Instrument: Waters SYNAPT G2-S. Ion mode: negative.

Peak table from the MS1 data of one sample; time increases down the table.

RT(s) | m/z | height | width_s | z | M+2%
481 | 313.240 | 1.2e3 | 16 | - | -
481 | 311.223 | 6.1e2 | 20 | - | -
481 | 150.916 | 4.4e2 | 56 | - | -
481 | 241.181 | 3.0e2 | 48 | - | -
481 | 387.238 | 2.4e2 | 25 | - | -
481 | 184.915 | 1.8e2 | 16 | - | -
485 | 275.887 | 1.6e2 | 32 | - | -
485 | 330.899 | 1.6e2 | 56 | - | -
485 | 306.825 | 1.5e2 | 48 | - | -
489 | 485.279 | 1.1e3 | 15 | - | -
489 | 411.239 | 9.4e2 | 23 | - | -
489 | 285.208 | 3.1e2 | 28 | - | -
489 | 327.217 | 1.8e2 | 20 | - | -
493 | 335.224 | 4.9e2 | 68 | - | -
493 | 294.830 | 3.9e2 | 64 | - | -
493 | 525.303 | 3.3e2 | 28 | - | -
496 | 160.936 | 2.5e2 | 56 | - | -
501 | 260.917 | 3.5e2 | 93 | - | -
501 | 337.238 | 2.5e2 | 20 | - | -
501 | 353.176 | 2.2e2 | 36 | - | -
501 | 309.204 | 2.1e2 | 20 | - | -
501 | 166.911 | 1.8e2 | 40 | - | -
504 | 271.228 | 9.7e2 | 25 | - | -
504 | 524.300 | 7.4e2 | 45 | - | -
504 | 217.855 | 2.3e2 | 36 | - | -
509 | 473.283 | 5.8e2 | 36 | - | -
509 | 425.256 | 4.3e2 | 25 | - | -
509 | 174.864 | 3.8e2 | 76 | - | -
509 | 395.247 | 3.1e2 | 56 | - | -
509 | 187.099 | 2.6e2 | 64 | - | -
509 | 263.105 | 1.6e2 | 28 | - | -
513 | 295.229 | 7.6e2 | 40 | - | -
513 | 354.829 | 2.9e2 | 73 | - | -
513 | 437.256 | 2.4e2 | 25 | - | -
517 | 251.134 | 8.7e2 | 23 | - | -
517 | 367.216 | 6.0e2 | 23 | - | -
517 | 349.205 | 5.4e2 | 28 | - | -
517 | 146.924 | 3.4e2 | 93 | - | -
517 | 176.860 | 1.9e2 | 64 | - | -
521 | 307.195 | 6.4e2 | 23 | - | -
